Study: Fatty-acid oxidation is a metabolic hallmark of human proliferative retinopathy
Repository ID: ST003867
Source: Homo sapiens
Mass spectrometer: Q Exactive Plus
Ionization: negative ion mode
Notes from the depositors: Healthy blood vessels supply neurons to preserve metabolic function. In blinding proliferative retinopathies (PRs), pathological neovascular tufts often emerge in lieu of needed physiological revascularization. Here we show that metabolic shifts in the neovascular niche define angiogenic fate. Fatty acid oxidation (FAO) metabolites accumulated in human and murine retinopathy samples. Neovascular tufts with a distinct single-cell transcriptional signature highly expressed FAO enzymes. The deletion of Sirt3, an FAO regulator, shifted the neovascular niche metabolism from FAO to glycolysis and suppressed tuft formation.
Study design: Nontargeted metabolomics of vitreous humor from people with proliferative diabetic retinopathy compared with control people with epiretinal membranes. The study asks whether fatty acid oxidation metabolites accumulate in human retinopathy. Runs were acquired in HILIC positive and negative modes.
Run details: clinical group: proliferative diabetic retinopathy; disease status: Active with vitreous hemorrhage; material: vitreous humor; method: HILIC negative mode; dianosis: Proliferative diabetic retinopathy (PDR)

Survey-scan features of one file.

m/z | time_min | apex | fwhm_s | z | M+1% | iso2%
175.036 | 7.08 | 1.5e5 | 6 | - | - | -
145.051 | 7.08 | 1.0e6 | 2 | - | - | -
130.051 | 7.08 | 4.9e5 | 5 | - | - | -
99.045 | 7.09 | 4.2e5 | 5 | - | - | -
173.082 | 7.09 | 3.3e5 | 7 | - | - | -
212.065 | 7.09 | 3.1e5 | 30 | - | - | -
101.024 | 7.09 | 2.7e5 | 6 | - | - | -
172.950 | 7.09 | 2.4e5 | 6 | - | - | -
159.066 | 7.09 | 4.7e5 | 7 | - | - | -
105.019 | 7.10 | 7.9e5 | 4 | - | - | -
445.093 | 7.10 | 2.3e5 | 5 | 1 | 23 | -
145.051 | 7.10 | 1.4e6 | 5 | 1 | 8 | -
191.020 | 7.10 | 2.5e5 | 5 | - | - | -
175.051 | 7.11 | 1.6e5 | 6 | - | - | -
115.004 | 7.12 | 1.2e6 | 4 | - | - | -
191.056 | 7.12 | 3.2e5 | 12 | - | - | -
147.030 | 7.13 | 6.4e5 | 2 | - | - | -
76.970 | 7.13 | 1.7e6 | 5 | - | - | -
142.999 | 7.13 | 1.4e5 | 4 | - | - | -
131.035 | 7.13 | 1.7e6 | 2 | - | - | -
204.051 | 7.13 | 1.5e5 | 6 | - | - | -
175.036 | 7.14 | 1.7e5 | 6 | - | - | -
85.029 | 7.15 | 1.7e5 | 7 | - | - | -
157.051 | 7.15 | 4.1e5 | 6 | - | - | -
152.986 | 7.15 | 1.9e5 | 7 | - | - | -
87.045 | 7.16 | 3.3e5 | 8 | - | - | -
175.036 | 7.16 | 1.5e5 | 7 | - | - | -
73.029 | 7.18 | 5.9e5 | 2 | - | - | -
108.996 | 7.18 | 1.0e6 | 5 | - | - | -
147.030 | 7.19 | 1.7e6 | 6 | 1 | 7 | -
89.024 | 7.19 | 1.7e6 | 4 | - | - | -
105.019 | 7.19 | 6.9e5 | 2 | - | - | -
129.019 | 7.19 | 4.6e5 | 5 | - | - | -
343.067 | 7.19 | 1.6e5 | 8 | - | - | -
76.970 | 7.20 | 1.6e6 | 6 | - | - | -
115.004 | 7.20 | 1.3e6 | 6 | - | - | -
73.029 | 7.20 | 1.2e6 | 1 | - | - | -
177.040 | 7.20 | 1.2e6 | 52 | - | - | -
119.017 | 7.20 | 4.2e5 | 24 | - | - | -
219.051 | 7.20 | 3.2e5 | 5 | - | - | -
172.950 | 7.20 | 2.2e5 | 8 | - | - | -
175.036 | 7.20 | 1.6e5 | 8 | - | - | -
143.035 | 7.20 | 3.9e5 | 5 | - | - | -
313.042 | 7.20 | 2.3e5 | 111 | - | - | -
115.004 | 7.20 | 1.1e6 | 2 | - | - | -
99.008 | 7.20 | 7.2e5 | 2 | - | - | -
118.023 | 7.20 | 5.5e5 | 2 | - | - | -
129.019 | 7.22 | 3.6e5 | 2 | 1 | 5 | -
172.952 | 7.23 | 2.2e5 | 4 | - | - | -
89.024 | 7.24 | 1.6e6 | 2 | - | - | -
182.997 | 7.24 | 2.5e5 | 6 | - | - | -
99.009 | 7.24 | 1.0e6 | 4 | - | - | -
175.051 | 7.24 | 1.6e5 | 14 | - | - | -
163.025 | 7.26 | 2.5e5 | 9 | - | - | -
213.008 | 7.27 | 1.0e6 | 5 | - | - | -
147.030 | 7.27 | 8.8e5 | 3 | - | - | -
105.019 | 7.27 | 7.5e5 | 5 | - | - | -
205.035 | 7.27 | 3.4e5 | 6 | - | - | -
175.036 | 7.27 | 1.7e5 | 9 | - | - | -
108.996 | 7.28 | 9.9e5 | 4 | - | - | -
212.065 | 7.28 | 3.4e5 | 13 | - | - | -
172.950 | 7.28 | 2.0e5 | 3 | - | - | -
112.040 | 7.29 | 3.9e5 | 2 | - | - | -
175.036 | 7.30 | 1.7e5 | 9 | - | - | -
113.024 | 7.30 | 2.1e5 | 7 | - | - | -
135.030 | 7.31 | 1.4e6 | 5 | 1 | 4 | -
71.014 | 7.31 | 5.0e5 | 24 | - | - | -
175.051 | 7.31 | 1.7e5 | 8 | - | - | -
116.007 | 7.33 | 1.4e5 | 7 | - | - | -
112.040 | 7.33 | 9.6e5 | 5 | 1 | 6 | -
190.018 | 7.33 | 2.0e5 | 6 | - | - | -
108.996 | 7.34 | 1.0e6 | 3 | - | - | -
209.030 | 7.34 | 3.6e5 | 6 | - | - | -
95.980 | 7.35 | 4.2e5 | 33 | - | - | -
108.996 | 7.36 | 9.7e5 | 3 | - | - | -
143.035 | 7.36 | 7.6e5 | 5 | 1 | 9 | -
117.019 | 7.37 | 1.3e6 | 3 | - | - | -
134.018 | 7.37 | 1.5e5 | 2 | - | - | -
76.970 | 7.37 | 1.7e6 | 12 | - | - | -
115.004 | 7.37 | 1.5e6 | 5 | - | - | -
357.062 | 7.38 | 3.3e5 | 7 | - | - | -
172.950 | 7.40 | 2.4e5 | 9 | - | - | -
115.040 | 7.40 | 2.7e5 | 10 | - | - | -
105.019 | 7.41 | 7.4e5 | 9 | - | - | -
175.051 | 7.41 | 1.7e5 | 4 | - | - | -
89.024 | 7.42 | 1.7e6 | 6 | - | - | -
103.004 | 7.42 | 4.6e5 | 3 | - | - | -
117.019 | 7.42 | 8.4e5 | 2 | - | - | -
175.036 | 7.42 | 1.7e5 | 11 | - | - | -
173.082 | 7.43 | 2.0e5 | 5 | - | - | -
87.045 | 7.43 | 5.0e5 | 2 | - | - | -
254.020 | 7.45 | 1.4e5 | 28 | - | - | -
87.045 | 7.46 | 1.4e6 | 1 | - | - | -
108.996 | 7.46 | 1.0e6 | 3 | - | - | -
142.020 | 7.46 | 5.1e5 | 2 | - | - | -
73.029 | 7.46 | 7.5e5 | 2 | - | - | -
103.040 | 7.46 | 1.4e5 | 7 | - | - | -
142.020 | 7.48 | 4.8e5 | 10 | - | - | -
212.065 | 7.49 | 3.4e5 | 24 | - | - | -
172.951 | 7.49 | 2.3e5 | 5 | - | - | -
76.970 | 7.50 | 1.7e6 | 5 | - | - | -
73.029 | 7.50 | 1.4e6 | 4 | 1 | 4 | -
131.035 | 7.50 | 1.3e6 | 6 | 1 | 6 | -
108.996 | 7.50 | 1.0e6 | 3 | - | - | -
119.017 | 7.53 | 4.0e5 | 3 | - | - | -
89.024 | 7.53 | 1.7e6 | 2 | - | - | -
115.004 | 7.53 | 1.3e6 | 11 | - | - | -
105.019 | 7.53 | 7.6e5 | 4 | - | - | -
230.013 | 7.53 | 1.5e5 | 4 | - | - | -
172.952 | 7.54 | 2.3e5 | 3 | - | - | -
90.986 | 7.55 | 1.6e5 | 34 | - | - | -
105.019 | 7.55 | 7.0e5 | 1 | - | - | -
129.019 | 7.56 | 6.4e5 | 2 | - | - | -
138.971 | 7.57 | 7.8e5 | 3 | - | - | -
108.996 | 7.57 | 1.1e6 | 5 | - | - | -
191.056 | 7.57 | 2.0e5 | 7 | - | - | -
89.024 | 7.58 | 1.7e6 | 1 | - | - | -
172.952 | 7.58 | 2.2e5 | 2 | - | - | -
205.072 | 7.58 | 2.0e5 | 9 | - | - | -
85.029 | 7.60 | 7.5e5 | 3 | - | - | -
171.007 | 7.61 | 3.3e5 | 5 | - | - | -
175.051 | 7.61 | 1.9e5 | 13 | - | - | -
175.037 | 7.61 | 1.4e5 | 2 | - | - | -
165.041 | 7.61 | 4.4e5 | 6 | 1 | 5 | -
373.039 | 7.61 | 2.0e5 | 6 | - | - | -
154.966 | 7.61 | 1.6e5 | 6 | - | - | -
89.024 | 7.62 | 1.7e6 | 4 | - | - | -
71.014 | 7.62 | 4.0e5 | 13 | - | - | -
209.031 | 7.62 | 2.5e5 | 7 | - | - | -
85.029 | 7.62 | 8.1e5 | 4 | 1 | 7 | -
175.036 | 7.62 | 1.5e5 | 9 | - | - | -
129.019 | 7.64 | 1.6e6 | 1 | - | - | -
169.014 | 7.64 | 1.7e5 | 6 | - | - | -
342.062 | 7.64 | 1.4e5 | 6 | - | - | -
142.020 | 7.64 | 4.7e5 | 25 | - | - | -
129.019 | 7.65 | 1.0e6 | 2 | - | - | -
115.004 | 7.65 | 1.2e6 | 4 | - | - | -
95.980 | 7.65 | 4.8e5 | 19 | - | - | -
119.017 | 7.65 | 4.4e5 | 32 | - | - | -
172.950 | 7.65 | 2.7e5 | 4 | - | - | -
108.996 | 7.66 | 1.0e6 | 1 | - | - | -
157.051 | 7.68 | 5.5e5 | 6 | 1 | 10 | -
172.951 | 7.68 | 2.6e5 | 8 | - | - | -
89.024 | 7.68 | 1.7e6 | 3 | - | - | -
113.061 | 7.68 | 2.5e5 | 5 | - | - | -
132.996 | 7.68 | 2.2e5 | 272 | - | - | -
108.996 | 7.70 | 1.1e6 | 4 | - | - | -
105.019 | 7.70 | 8.1e5 | 5 | - | - | -
117.019 | 7.71 | 5.0e5 | 2 | - | - | -
175.037 | 7.72 | 1.5e5 | 2 | - | - | -
76.970 | 7.72 | 1.6e6 | 1 | - | - | -
175.051 | 7.73 | 1.4e5 | 4 | - | - | -
345.014 | 7.74 | 1.3e5 | 20 | - | - | -
105.019 | 7.74 | 7.5e5 | 10 | - | - | -
98.956 | 7.75 | 6.1e5 | 2 | - | - | -
145.014 | 7.75 | 3.9e5 | 3 | - | - | -
127.077 | 7.75 | 2.9e5 | 2 | 1 | 7 | -
117.019 | 7.75 | 4.7e5 | 1 | - | - | -
172.951 | 7.75 | 2.6e5 | 10 | - | - | -
172.964 | 7.76 | 2.9e5 | 4 | - | - | -
142.999 | 7.77 | 1.7e5 | 10 | - | - | -
138.020 | 7.77 | 1.3e5 | 23 | - | - | -
108.996 | 7.78 | 1.1e6 | 3 | - | - | -
127.077 | 7.78 | 4.3e5 | 4 | - | - | -
406.045 | 7.78 | 3.9e5 | 4 | - | - | -
165.041 | 7.78 | 3.9e5 | 5 | - | - | -
133.014 | 7.78 | 3.3e5 | 4 | - | - | -
209.031 | 7.78 | 2.1e5 | 5 | - | - | -
291.021 | 7.78 | 1.9e5 | 12 | - | - | -
210.932 | 7.78 | 1.7e5 | 5 | - | - | -
122.025 | 7.79 | 5.0e5 | 1 | - | - | -
270.925 | 7.79 | 1.7e5 | 3 | - | - | -
145.014 | 7.79 | 8.4e5 | 5 | - | - | -
252.915 | 7.79 | 6.3e5 | 2 | - | - | -
216.909 | 7.79 | 5.4e5 | 4 | - | - | -
178.963 | 7.79 | 3.3e5 | 6 | - | - | -
97.959 | 7.79 | 3.1e5 | 4 | - | - | -
174.938 | 7.79 | 3.1e5 | 2 | - | - | -
118.942 | 7.79 | 3.0e5 | 6 | - | - | -
191.020 | 7.79 | 2.8e5 | 3 | - | - | -
200.945 | 7.79 | 1.7e5 | 7 | - | - | -
118.999 | 7.79 | 1.5e5 | 5 | - | - | -
194.928 | 7.80 | 9.3e5 | 3 | - | - | -
143.035 | 7.80 | 7.4e5 | 6 | - | - | -
101.024 | 7.80 | 6.9e5 | 6 | - | - | -
208.935 | 7.80 | 4.6e5 | 5 | - | - | -
99.045 | 7.80 | 4.0e5 | 5 | - | - | -
133.014 | 7.80 | 3.2e5 | 4 | - | - | -
340.931 | 7.80 | 2.6e5 | 3 | 1 | 20 | 10
262.953 | 7.80 | 2.3e5 | 3 | - | - | -
117.019 | 7.82 | 4.3e5 | 5 | - | - | -
172.968 | 7.82 | 1.6e5 | 7 | - | - | -
212.089 | 7.82 | 1.5e5 | 33 | - | - | -
122.025 | 7.83 | 1.5e6 | 2 | - | - | -
187.061 | 7.83 | 1.6e5 | 5 | - | - | -
172.951 | 7.84 | 2.7e5 | 7 | - | - | -
89.024 | 7.84 | 1.6e6 | 3 | - | - | -
212.086 | 7.85 | 3.0e5 | 125 | - | - | -
175.051 | 7.85 | 1.5e5 | 5 | - | - | -
117.019 | 7.86 | 4.7e5 | 2 | - | - | -
514.302 | 7.86 | 2.5e5 | 39 | - | - | -
175.037 | 7.88 | 1.6e5 | 3 | - | - | -
390.255 | 7.90 | 2.2e5 | 42 | - | - | -
175.051 | 7.90 | 1.4e5 | 4 | - | - | -
89.024 | 7.91 | 1.6e6 | 2 | - | - | -
172.951 | 7.91 | 2.7e5 | 8 | - | - | -
230.997 | 7.93 | 4.1e5 | 5 | - | - | -
537.344 | 7.93 | 2.2e5 | 42 | - | - | -
434.300 | 7.94 | 1.9e5 | 44 | - | - | -
96.976 | 7.94 | 4.1e5 | 108 | - | - | -
449.292 | 7.94 | 1.7e5 | 39 | - | - | -
205.054 | 7.94 | 1.6e5 | 12 | - | - | -
89.024 | 7.95 | 1.5e6 | 2 | - | - | -
255.985 | 7.95 | 1.7e5 | 6 | - | - | -
493.318 | 7.97 | 2.9e5 | 39 | - | - | -
172.951 | 7.97 | 2.8e5 | 9 | - | - | -
89.024 | 7.98 | 1.5e6 | 3 | - | - | -
192.070 | 8.01 | 1.7e5 | 60 | - | - | -
172.951 | 8.02 | 2.7e5 | 9 | - | - | -
172.952 | 8.04 | 2.8e5 | 2 | - | - | -
416.270 | 8.05 | 1.6e5 | 43 | - | - | -
108.996 | 8.05 | 9.5e5 | 7 | - | - | -
291.102 | 8.05 | 1.5e5 | 39 | - | - | -
89.024 | 8.07 | 1.5e6 | 1 | - | - | -
212.065 | 8.08 | 3.3e5 | 44 | - | - | -
142.020 | 8.10 | 3.6e5 | 4 | - | - | -
89.024 | 8.10 | 1.6e6 | 3 | - | - | -
117.019 | 8.10 | 5.1e5 | 6 | - | - | -
172.950 | 8.11 | 3.0e5 | 7 | - | - | -
216.981 | 8.13 | 1.6e6 | 6 | - | - | -
115.004 | 8.13 | 5.6e5 | 4 | 1 | 9 | -
351.094 | 8.13 | 1.4e5 | 37 | - | - | -
89.024 | 8.14 | 1.5e6 | 3 | 1 | 5 | -
105.019 | 8.16 | 5.6e5 | 2 | - | - | -
117.019 | 8.17 | 3.8e5 | 2 | - | - | -
212.066 | 8.18 | 2.8e5 | 33 | - | - | -
105.019 | 8.19 | 6.6e5 | 6 | - | - | -
122.033 | 8.19 | 2.3e5 | 6 | - | - | -
89.024 | 8.20 | 1.6e6 | 5 | - | - | -
117.019 | 8.20 | 4.2e5 | 2 | - | - | -
142.020 | 8.21 | 3.6e5 | 30 | - | - | -
115.004 | 8.24 | 4.2e5 | 1 | - | - | -
77.970 | 8.24 | 1.7e5 | 81 | - | - | -
220.065 | 8.24 | 1.6e5 | 68 | - | - | -
108.996 | 8.25 | 9.8e5 | 5 | - | - | -
172.951 | 8.25 | 3.1e5 | 8 | - | - | -
240.871 | 8.25 | 1.5e5 | 6 | - | - | -
238.870 | 8.25 | 1.4e5 | 5 | - | - | -
89.024 | 8.27 | 1.6e6 | 5 | - | - | -
76.970 | 8.27 | 1.6e6 | 1 | - | - | -
172.951 | 8.27 | 2.9e5 | 12 | - | - | -
179.035 | 8.27 | 6.3e5 | 7 | - | - | -
117.019 | 8.27 | 4.3e5 | 6 | - | - | -
254.020 | 8.27 | 1.6e5 | 57 | - | - | -
175.051 | 8.27 | 1.6e5 | 10 | - | - | -
175.036 | 8.28 | 1.6e5 | 13 | - | - | -
121.030 | 8.29 | 1.1e6 | 6 | - | - | -
135.045 | 8.30 | 2.4e5 | 9 | - | - | -
433.105 | 8.30 | 1.4e5 | 7 | - | - | -
108.996 | 8.30 | 8.3e5 | 2 | - | - | -
254.982 | 8.30 | 5.7e5 | 6 | - | - | -
115.004 | 8.30 | 4.8e5 | 2 | - | - | -
112.937 | 8.31 | 5.0e5 | 2 | - | - | -
253.021 | 8.34 | 1.6e6 | 109 | - | - | -
112.937 | 8.34 | 8.5e5 | 2 | - | - | -
105.019 | 8.34 | 6.4e5 | 3 | - | - | -
117.019 | 8.34 | 4.0e5 | 7 | - | - | -
115.004 | 8.35 | 4.7e5 | 3 | - | - | -
115.004 | 8.36 | 4.6e5 | 2 | - | - | -
175.035 | 8.36 | 1.6e5 | 11 | - | - | -
105.019 | 8.37 | 6.2e5 | 1 | - | - | -
224.971 | 8.37 | 1.9e5 | 5 | - | - | -
89.024 | 8.38 | 1.5e6 | 3 | - | - | -
172.951 | 8.38 | 3.4e5 | 8 | - | - | -
168.963 | 8.38 | 2.3e5 | 95 | - | - | -
175.051 | 8.40 | 1.5e5 | 4 | - | - | -
108.996 | 8.41 | 8.6e5 | 6 | - | - | -
90.986 | 8.41 | 1.4e5 | 37 | - | - | -
119.017 | 8.41 | 4.2e5 | 69 | - | - | -
173.962 | 8.42 | 1.4e5 | 2 | - | - | -
89.024 | 8.43 | 1.5e6 | 3 | - | - | -
115.004 | 8.44 | 4.5e5 | 10 | - | - | -
117.019 | 8.45 | 3.8e5 | 3 | - | - | -
105.019 | 8.45 | 7.4e5 | 4 | - | - | -
116.929 | 8.46 | 5.0e5 | 2 | - | - | -
313.042 | 8.46 | 2.3e5 | 107 | - | - | -
156.001 | 8.49 | 1.7e5 | 78 | - | - | -
89.024 | 8.49 | 1.4e6 | 2 | - | - | -
105.019 | 8.49 | 6.3e5 | 4 | - | - | -
78.959 | 8.51 | 8.9e5 | 2 | - | - | -
133.014 | 8.52 | 1.7e5 | 29 | - | - | -
89.024 | 8.52 | 1.5e6 | 1 | - | - | -
95.980 | 8.54 | 4.8e5 | 47 | - | - | -
172.950 | 8.54 | 3.8e5 | 12 | - | - | -
212.065 | 8.54 | 3.1e5 | 38 | - | - | -
234.914 | 8.54 | 1.5e5 | 6 | - | - | -
116.929 | 8.54 | 6.0e5 | 2 | - | - | -
173.009 | 8.55 | 1.2e6 | 25 | - | - | -
212.083 | 8.55 | 2.7e5 | 14 | - | - | -
178.973 | 8.55 | 2.6e5 | 7 | - | - | -
252.924 | 8.55 | 1.9e5 | 4 | - | - | -
88.988 | 8.56 | 2.6e5 | 7 | - | - | -
89.024 | 8.57 | 1.5e6 | 2 | - | - | -
115.004 | 8.57 | 4.5e5 | 9 | - | - | -
117.019 | 8.57 | 4.0e5 | 2 | - | - | -
121.030 | 8.57 | 3.8e5 | 3 | - | - | -
71.014 | 8.59 | 1.5e5 | 11 | - | - | -
117.019 | 8.60 | 4.0e5 | 28 | - | - | -
172.951 | 8.60 | 3.4e5 | 13 | - | - | -
173.962 | 8.61 | 1.5e5 | 7 | - | - | -
95.980 | 8.61 | 5.0e5 | 8 | - | - | -
103.004 | 8.62 | 2.1e5 | 44 | - | - | -
172.951 | 8.63 | 3.9e5 | 6 | - | - | -
116.929 | 8.64 | 7.0e5 | 8 | - | - | -
220.976 | 8.64 | 2.2e5 | 6 | - | - | -
71.014 | 8.64 | 1.4e5 | 34 | - | - | -
105.019 | 8.65 | 6.7e5 | 8 | - | - | -
108.996 | 8.67 | 8.4e5 | 7 | - | - | -
296.027 | 8.70 | 2.6e5 | 6 | 1 | 8 | 7
172.951 | 8.70 | 3.2e5 | 8 | - | - | -
175.050 | 8.70 | 1.4e5 | 6 | - | - | -
115.004 | 8.71 | 3.7e5 | 1 | - | - | -
142.020 | 8.72 | 3.0e5 | 10 | - | - | -
116.929 | 8.72 | 8.1e5 | 3 | - | - | -
89.024 | 8.75 | 1.6e6 | 1 | - | - | -
172.951 | 8.75 | 3.2e5 | 6 | - | - | -
95.980 | 8.76 | 5.4e5 | 9 | - | - | -
175.051 | 8.76 | 1.4e5 | 12 | - | - | -
89.024 | 8.77 | 1.4e6 | 2 | - | - | -
246.992 | 8.77 | 1.6e5 | 6 | - | - | -
108.996 | 8.78 | 7.6e5 | 2 | - | - | -
172.951 | 8.79 | 3.8e5 | 4 | - | - | -
89.024 | 8.81 | 1.3e6 | 2 | - | - | -
175.036 | 8.81 | 1.6e5 | 17 | - | - | -
108.996 | 8.82 | 7.6e5 | 2 | - | - | -
89.024 | 8.82 | 1.4e6 | 1 | - | - | -
89.024 | 8.84 | 1.5e6 | 1 | - | - | -
255.017 | 8.84 | 1.4e5 | 92 | - | - | -
142.020 | 8.84 | 2.4e5 | 4 | - | - | -
115.004 | 8.85 | 4.2e5 | 36 | - | - | -
172.950 | 8.85 | 3.5e5 | 12 | - | - | -
105.019 | 8.87 | 6.0e5 | 3 | - | - | -
175.051 | 8.87 | 1.5e5 | 9 | - | - | -
173.961 | 8.90 | 1.4e5 | 5 | - | - | -
108.996 | 8.91 | 7.9e5 | 5 | - | - | -
142.020 | 8.91 | 2.7e5 | 3 | - | - | -
105.019 | 8.92 | 5.3e5 | 2 | - | - | -
212.066 | 8.93 | 3.0e5 | 49 | - | - | -
89.024 | 8.94 | 1.4e6 | 4 | - | - | -
192.911 | 8.95 | 1.6e5 | 11 | - | - | -
158.939 | 8.95 | 1.4e5 | 10 | - | - | -
142.020 | 8.98 | 2.2e5 | 1 | - | - | -
272.883 | 8.99 | 5.7e5 | 13 | - | - | -
195.906 | 8.99 | 4.5e5 | 13 | - | - | -
172.950 | 8.99 | 4.0e5 | 8 | - | - | -
117.929 | 8.99 | 3.1e5 | 11 | - | - | -
196.903 | 8.99 | 1.4e5 | 11 | - | - | -
418.105 | 9.00 | 4.0e5 | 16 | 1 | 27 | -
172.952 | 9.00 | 3.1e5 | 5 | - | - | -
114.934 | 9.00 | 1.5e5 | 8 | - | - | -
121.030 | 9.01 | 2.6e5 | 49 | - | - | -
105.019 | 9.02 | 5.8e5 | 4 | - | - | -
142.020 | 9.02 | 2.5e5 | 9 | - | - | -
89.024 | 9.07 | 1.4e6 | 4 | - | - | -
95.980 | 9.07 | 5.3e5 | 7 | - | - | -
117.019 | 9.07 | 3.4e5 | 2 | - | - | -
172.951 | 9.08 | 3.3e5 | 7 | - | - | -
108.996 | 9.10 | 7.7e5 | 2 | - | - | -
117.019 | 9.10 | 3.4e5 | 4 | - | - | -
156.991 | 9.10 | 1.6e5 | 30 | - | - | -
173.962 | 9.11 | 1.4e5 | 8 | - | - | -
115.040 | 9.12 | 1.4e5 | 36 | - | - | -
133.014 | 9.13 | 1.4e5 | 37 | - | - | -
142.020 | 9.16 | 2.7e5 | 2 | - | - | -
108.996 | 9.17 | 6.8e5 | 3 | - | - | -
236.992 | 9.17 | 1.5e5 | 75 | - | - | -
105.019 | 9.17 | 6.3e5 | 16 | - | - | -
117.929 | 9.19 | 1.4e5 | 14 | - | - | -
155.947 | 9.20 | 8.7e5 | 126 | - | - | -
108.996 | 9.20 | 5.9e5 | 1 | - | - | -
142.020 | 9.20 | 2.4e5 | 2 | - | - | -
89.024 | 9.20 | 1.4e6 | 3 | - | - | -
172.951 | 9.21 | 3.3e5 | 12 | - | - | -
142.020 | 9.22 | 2.2e5 | 1 | - | - | -
108.996 | 9.23 | 6.7e5 | 2 | - | - | -
95.980 | 9.23 | 5.1e5 | 9 | - | - | -
142.020 | 9.24 | 2.3e5 | 1 | - | - | -
142.020 | 9.26 | 2.1e5 | 3 | - | - | -
177.040 | 9.28 | 6.4e5 | 81 | - | - | -
175.051 | 9.29 | 1.3e5 | 13 | - | - | -
172.950 | 9.30 | 3.6e5 | 9 | - | - | -
212.065 | 9.30 | 2.8e5 | 44 | - | - | -
212.067 | 9.30 | 2.4e5 | 26 | - | - | -
142.020 | 9.31 | 2.1e5 | 6 | - | - | -
89.024 | 9.32 | 1.3e6 | 3 | - | - | -
119.017 | 9.32 | 3.6e5 | 11 | - | - | -
116.929 | 9.33 | 7.2e5 | 4 | - | - | -
89.024 | 9.33 | 1.2e6 | 2 | - | - | -
96.977 | 9.35 | 3.4e5 | 328 | - | - | -
89.024 | 9.37 | 1.3e6 | 2 | 1 | 5 | -
